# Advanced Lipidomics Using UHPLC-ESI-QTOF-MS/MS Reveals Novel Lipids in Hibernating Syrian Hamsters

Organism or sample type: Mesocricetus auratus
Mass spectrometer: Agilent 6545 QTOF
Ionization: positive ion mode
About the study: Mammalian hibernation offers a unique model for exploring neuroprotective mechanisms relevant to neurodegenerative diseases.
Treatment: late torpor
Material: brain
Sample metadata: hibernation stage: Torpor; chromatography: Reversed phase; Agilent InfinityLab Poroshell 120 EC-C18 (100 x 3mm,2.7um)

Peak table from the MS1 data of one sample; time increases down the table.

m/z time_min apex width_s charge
297.202 13.11 5.9e2 13 -
177.014 13.12 7.4e2 9 -
845.733 13.14 1.8e3 11 1
370.991 13.14 1.2e3 212 -
989.812 13.14 1.1e3 9 1
804.707 13.14 8.3e2 12 -
783.647 13.14 6.0e2 8 -
484.384 13.14 5.6e2 11 -
1539.433 13.16 5.7e3 5 1
1498.407 13.16 1.8e3 4 1
752.759 13.16 1.3e3 7 -
225.134 13.16 7.1e2 24 -
284.178 13.16 5.7e2 15 -
680.676 13.17 1.7e3 21 -
745.630 13.17 1.4e3 9 -
796.785 13.17 1.3e3 6 1
689.605 13.17 7.6e2 5 -
635.634 13.17 6.9e2 14 -
333.300 13.17 6.3e2 22 -
781.702 13.19 5.3e3 9 1
740.676 13.19 3.2e3 8 1
725.676 13.19 2.6e3 6 1
357.147 13.19 1.6e3 356 -
761.601 13.19 1.1e3 10 -
764.758 13.19 1.1e3 14 -
684.648 13.19 9.4e2 8 -
297.986 13.19 6.5e2 11 -
693.686 13.21 4.0e3 20 -
921.824 13.21 7.1e2 12 -
549.972 13.21 6.2e2 11 -
766.691 13.22 1.8e3 11 -
891.668 13.22 1.0e3 14 1
787.620 13.22 9.3e2 9 -
771.647 13.22 8.1e2 10 -
351.194 13.22 5.9e2 32 -
742.992 13.22 5.8e2 17 -
807.718 13.24 4.6e3 10 1
870.739 13.24 2.0e3 17 1
875.694 13.24 1.4e3 11 1
392.990 13.24 9.5e2 37 -
415.273 13.24 5.8e2 15 -
949.889 13.24 5.6e2 28 -
185.013 13.26 2.7e3 346 -
877.844 13.26 2.2e3 6 1
694.690 13.26 1.9e3 21 -
659.512 13.26 9.0e2 350 -
819.790 13.26 6.5e2 4 -
361.222 13.26 6.3e2 13 -
453.165 13.26 5.9e2 15 -
522.953 13.26 5.7e2 24 -
792.707 13.27 2.8e3 9 1
797.662 13.27 1.1e3 13 1
372.322 13.27 8.1e2 77 -
296.295 13.27 6.5e2 40 -
449.035 13.27 5.8e2 20 -
755.694 13.29 1.4e3 15 -
935.839 13.29 1.1e3 39 -
608.385 13.29 1.1e3 349 -
813.636 13.29 9.5e2 11 -
181.170 13.29 6.7e2 20 -
695.670 13.31 1.2e3 23 -
465.388 13.31 1.0e3 28 -
889.710 13.31 7.3e2 14 -
103.955 13.31 6.3e2 12 -
839.654 13.31 5.9e2 9 -
797.019 13.31 5.8e2 6 -
925.779 13.32 5.0e3 15 1
859.749 13.32 4.6e3 11 1
937.795 13.32 3.3e3 7 1
1613.451 13.32 3.0e3 5 1
1574.424 13.32 1.8e3 5 1
818.722 13.32 1.5e3 11 -
897.769 13.32 8.3e2 7 -
477.311 13.32 7.6e2 123 -
240.155 13.32 6.0e2 10 -
766.775 13.34 2.7e3 7 1
885.763 13.34 1.4e3 18 1
708.710 13.34 1.1e3 19 -
896.771 13.34 8.7e2 9 -
823.678 13.34 7.4e2 10 -
215.983 13.34 6.8e2 11 -
177.014 13.34 6.3e2 17 -
217.104 13.34 5.9e2 14 -
179.118 13.34 5.6e2 7 -
754.691 13.36 2.6e3 15 -
810.800 13.36 1.8e3 11 1
226.988 13.36 1.1e3 9 -
775.621 13.36 8.3e2 14 -
151.122 13.36 6.8e2 25 -
760.651 13.36 6.4e2 14 -
774.730 13.36 6.3e2 6 -
795.718 13.37 5.0e3 15 1
749.641 13.37 1.7e3 6 1
509.493 13.37 1.3e3 5 -
1005.952 13.37 1.1e3 16 1
300.988 13.37 8.7e2 72 -
936.843 13.37 8.3e2 34 -
1032.837 13.37 7.2e2 5 -
465.332 13.37 6.9e2 68 -
905.685 13.37 6.9e2 18 -
703.620 13.39 2.4e3 6 1
698.665 13.39 2.1e3 6 1
719.594 13.39 1.3e3 6 1
888.850 13.39 1.0e3 5 -
453.430 13.39 8.2e2 5 -
108.081 13.39 6.9e2 9 -
949.854 13.39 5.8e2 9 -
780.707 13.41 2.1e3 13 -
904.890 13.41 2.1e3 9 1
880.801 13.41 9.7e2 10 1
785.662 13.41 9.4e2 14 1
801.635 13.41 8.1e2 13 -
365.106 13.41 8.0e2 40 -
964.924 13.41 6.8e2 12 -
270.967 13.41 6.6e2 10 -
427.388 13.41 5.6e2 10 -
821.734 13.42 5.4e3 13 1
707.702 13.42 2.0e3 18 -
172.096 13.42 9.0e2 88 -
273.184 13.42 6.1e2 35 -
355.033 13.42 5.7e2 9 -
564.359 13.44 1.4e3 365 -
724.516 13.44 8.8e2 325 -
790.586 13.44 6.0e2 71 -
443.012 13.44 5.8e2 24 -
806.723 13.46 2.6e3 12 -
991.828 13.46 1.5e3 12 1
811.679 13.46 1.4e3 14 1
827.651 13.46 1.2e3 10 1
965.812 13.46 7.5e2 14 1
479.405 13.47 1.2e3 345 -
398.233 13.47 1.0e3 349 -
832.739 13.47 9.5e2 15 -
212.201 13.47 8.4e2 324 -
336.311 13.47 7.5e2 302 -
864.848 13.47 7.1e2 8 -
920.702 13.47 6.4e2 14 -
440.358 13.47 6.3e2 33 -
484.385 13.47 6.2e2 29 -
150.127 13.47 6.2e2 15 -
430.292 13.47 5.9e2 12 -
361.365 13.47 5.8e2 13 -
873.765 13.49 2.9e3 15 1
741.653 13.49 2.3e3 6 1
866.984 13.49 6.1e2 5 -
621.519 13.49 5.9e2 23 -
1687.470 13.51 1.8e3 5 1
456.285 13.51 1.3e3 353 -
1647.445 13.51 9.9e2 4 -
329.019 13.51 7.8e2 36 -
904.725 13.51 6.5e2 7 -
837.696 13.51 6.1e2 7 -
525.015 13.51 5.9e2 6 -
101.060 13.52 5.9e2 25 -
224.212 13.52 5.8e2 11 -
242.974 13.54 8.2e2 223 -
594.982 13.54 7.3e2 307 -
949.873 13.54 6.1e2 9 -
457.411 13.54 6.0e2 22 -
667.645 13.54 6.0e2 49 -
306.306 13.54 5.8e2 5 -
300.202 13.56 2.0e3 388 -
780.791 13.56 1.2e3 7 1
709.683 13.56 1.1e3 26 1
773.661 13.57 2.7e3 9 1
792.791 13.57 8.5e2 12 -
168.149 13.57 6.2e2 16 -
753.707 13.59 2.4e3 6 1
789.636 13.59 2.2e3 12 1
712.681 13.59 8.3e2 4 -
824.817 13.59 6.8e2 5 -
717.636 13.59 6.6e2 4 -
481.025 13.59 5.8e2 6 -
586.461 13.59 5.8e2 36 -
393.007 13.61 8.0e2 112 -
965.801 13.61 7.9e2 5 1
103.955 13.61 6.9e2 10 -
521.336 13.61 5.9e2 13 -
794.723 13.62 3.8e3 11 -
953.813 13.62 1.9e3 20 1
799.678 13.62 1.8e3 11 1
815.651 13.62 1.4e3 13 1
283.011 13.62 6.9e2 17 -
922.857 13.62 6.4e2 4 -
721.718 13.64 2.2e3 22 -
429.375 13.64 1.6e3 18 -
313.024 13.64 1.0e3 329 -
181.170 13.64 7.2e2 7 -
361.223 13.64 6.5e2 18 -
913.796 13.66 3.5e3 12 1
905.875 13.66 3.3e3 9 1
898.783 13.66 2.2e3 8 1
903.731 13.66 1.4e3 19 1
963.813 13.66 1.3e3 5 -
699.640 13.66 1.0e3 6 -
872.769 13.66 8.7e2 15 -
847.821 13.66 8.5e2 9 1
820.739 13.67 4.3e3 11 -
283.175 13.67 3.1e3 444 -
825.694 13.67 1.8e3 13 1
841.667 13.67 1.7e3 11 1
919.704 13.67 1.1e3 20 -
452.993 13.67 9.3e2 327 -
937.803 13.67 9.2e2 5 -
457.289 13.67 5.9e2 23 -
955.821 13.67 5.5e2 9 -
846.754 13.69 2.0e3 13 -
722.722 13.69 1.2e3 24 -
851.710 13.71 9.5e2 14 1
867.684 13.71 8.6e2 10 1
144.102 13.71 5.8e2 19 -
887.781 13.72 5.6e3 13 1
177.014 13.72 7.0e2 13 -
878.823 13.74 9.4e2 10 1
138.091 13.74 7.1e2 16 -
192.138 13.74 5.9e2 16 -
723.698 13.76 1.7e3 12 1
963.871 13.76 8.7e2 34 -
162.112 13.76 6.1e2 11 -
977.885 13.76 6.1e2 6 -
187.032 13.76 5.8e2 12 -
101.107 13.77 3.0e3 388 -
794.807 13.77 2.0e3 12 1
882.977 13.77 7.2e2 302 -
136.112 13.77 6.9e2 35 -
522.954 13.77 6.4e2 39 -
803.652 13.79 2.5e3 12 1
421.004 13.79 2.0e3 324 -
838.831 13.79 8.1e2 12 -
251.186 13.79 5.6e2 25 -
787.678 13.81 2.4e3 14 1
736.743 13.81 8.4e2 14 -
240.153 13.81 7.8e2 18 -
800.975 13.81 6.7e2 27 -
1113.953 13.81 6.3e2 4 -
383.028 13.81 5.7e2 11 -
726.697 13.82 2.2e3 6 1
731.651 13.82 1.9e3 5 1
537.525 13.82 1.7e3 5 1
813.694 13.82 1.7e3 15 1
747.626 13.82 1.4e3 5 -
808.738 13.84 3.4e3 14 -
932.921 13.84 1.4e3 10 1
855.684 13.84 1.2e3 11 1
909.830 13.84 6.7e2 9 -
227.214 13.84 5.9e2 8 -
736.997 13.84 5.7e2 22 -
157.975 13.84 5.6e2 19 -
834.754 13.86 2.4e3 13 -
829.667 13.86 1.6e3 13 1
839.710 13.86 1.3e3 17 1
461.286 13.86 7.8e2 323 -
108.081 13.86 6.2e2 17 -
1019.966 13.86 5.7e2 12 -
463.317 13.87 1.2e3 355 -
860.769 13.87 8.1e2 15 -
457.410 13.87 6.2e2 18 -
967.828 13.89 5.4e3 11 1
214.253 13.89 1.8e3 400 -
927.808 13.89 1.2e3 14 1
931.756 13.89 9.0e2 11 1
882.567 13.89 8.2e2 319 -
319.284 13.89 7.6e2 67 -
586.462 13.89 6.3e2 58 -
989.806 13.91 5.6e3 6 1
902.802 13.91 1.7e3 18 -
926.800 13.91 1.1e3 16 -
737.714 13.91 8.6e2 31 -
558.438 13.91 7.3e2 208 -
964.874 13.91 7.1e2 34 -
465.387 13.92 8.6e2 28 -
443.012 13.92 6.7e2 14 -
270.967 13.92 6.5e2 26 -
283.011 13.92 6.3e2 4 -
538.947 13.92 6.2e2 7 -
152.144 13.94 2.2e3 384 -
892.877 13.94 9.8e2 8 -
936.898 13.94 7.6e2 7 -
300.289 13.94 5.8e2 29 -
454.374 13.94 5.5e2 31 -
735.734 13.96 1.2e3 19 -
350.326 13.97 1.2e3 351 -
386.381 13.97 8.8e2 289 -
343.131 13.97 5.8e2 7 -
950.894 13.99 6.8e2 21 -
117.147 14.01 7.2e2 64 -
991.901 14.01 7.2e2 29 -
621.521 14.01 6.8e2 17 -
506.958 14.02 5.6e2 8 -
801.693 14.04 4.6e3 9 1
817.667 14.04 4.3e3 10 1
808.822 14.04 9.8e2 10 1
444.308 14.04 8.1e2 111 -
150.127 14.04 6.6e2 25 -
124.112 14.06 4.8e3 385 -
900.800 14.06 3.0e3 8 -
901.798 14.06 2.8e3 20 -
921.730 14.06 1.7e3 7 1
110.084 14.06 1.2e3 41 -
735.546 14.06 1.1e3 4 -
428.376 14.06 9.3e2 133 -
820.821 14.06 9.1e2 10 1
874.785 14.07 2.1e3 12 -
905.756 14.07 1.9e3 8 1
781.738 14.07 1.8e3 6 1
879.742 14.07 1.2e3 11 1
895.714 14.07 9.5e2 11 1
321.227 14.07 5.7e2 34 -
822.754 14.09 4.9e3 10 -
827.709 14.09 2.2e3 11 1
843.683 14.09 2.1e3 9 1
853.725 14.09 1.7e3 12 1
848.769 14.10 3.6e3 12 -
869.700 14.10 1.6e3 11 1
933.907 14.12 1.9e3 9 1
673.025 14.12 6.9e2 51 -
337.180 14.12 6.8e2 28 -
120.984 14.12 5.9e2 43 -
118.123 14.14 1.3e3 95 -
152.107 14.14 1.2e3 161 -
374.328 14.14 7.8e2 60 -
875.853 14.14 7.2e2 9 -
157.140 14.15 1.3e3 232 -
749.749 14.17 1.1e3 30 1
430.293 14.17 6.9e2 32 -
982.849 14.17 6.0e2 17 -
436.385 14.17 5.9e2 15 -
251.184 14.17 5.9e2 16 -
604.962 14.17 5.7e2 9 -
496.984 14.17 5.6e2 22 -
186.995 14.19 3.1e3 362 -
392.990 14.19 9.4e2 61 -
465.388 14.19 7.1e2 13 -
227.215 14.19 6.4e2 23 -
383.028 14.20 6.4e2 38 -
262.981 14.20 5.6e2 9 -
105.029 14.22 4.7e3 352 -
906.857 14.22 1.3e3 9 1
399.356 14.22 1.0e3 291 -
981.846 14.24 6.9e2 23 -
550.628 14.24 6.5e2 221 -
549.971 14.24 5.8e2 40 -
283.012 14.24 5.7e2 30 -
751.729 14.27 1.3e3 23 1
298.963 14.27 5.8e2 13 -
815.709 14.29 3.4e3 14 1
831.683 14.29 3.3e3 14 1
836.770 14.29 2.4e3 16 -
822.838 14.29 1.2e3 10 1
439.148 14.29 6.1e2 18 -
857.699 14.30 1.2e3 15 1
393.297 14.30 8.0e2 154 -
165.138 14.30 6.9e2 14 -
361.365 14.30 5.6e2 11 -
841.725 14.32 1.0e3 16 1
184.133 14.32 5.9e2 28 -
355.033 14.32 5.6e2 25 -
754.727 14.34 8.5e2 6 -
759.680 14.34 7.9e2 4 -
867.742 14.34 7.6e2 16 -
458.325 14.34 6.1e2 15 -
157.975 14.34 5.9e2 29 -
903.812 14.35 4.2e3 16 1
795.754 14.35 2.7e3 7 1
929.827 14.35 1.1e3 17 1
465.030 14.35 7.8e2 95 -
936.864 14.35 7.4e2 8 1
883.718 14.35 6.6e2 13 -
251.186 14.35 6.3e2 14 -
711.546 14.37 1.0e3 5 1
150.127 14.37 7.6e2 20 -
813.010 14.37 7.3e2 283 -
629.503 14.37 7.2e2 268 -
144.102 14.37 6.0e2 18 -
198.185 14.39 4.0e3 386 -
995.859 14.39 3.0e3 10 1
862.784 14.39 1.4e3 15 -
192.138 14.39 7.2e2 48 -
954.833 14.39 6.7e2 13 1
623.013 14.39 6.5e2 197 -
243.978 14.40 1.1e3 189 -
323.043 14.42 8.4e2 317 -
320.294 14.42 6.9e2 13 -
703.537 14.42 6.5e2 79 -
920.911 14.44 1.2e3 9 1
965.940 14.44 6.6e2 6 -
358.368 14.44 5.9e2 84 -
465.332 14.45 6.7e2 31 -
763.765 14.45 6.3e2 13 -
103.955 14.47 7.3e2 28 -
215.983 14.47 6.3e2 31 -
108.081 14.47 5.7e2 32 -
964.936 14.49 9.1e2 8 -
371.227 14.49 6.2e2 8 -
333.300 14.49 6.1e2 61 -
521.336 14.49 5.5e2 14 -
284.331 14.50 4.2e3 420 -
327.202 14.50 1.5e3 368 -
128.126 14.50 1.4e3 11 -
198.993 14.50 1.4e3 346 -
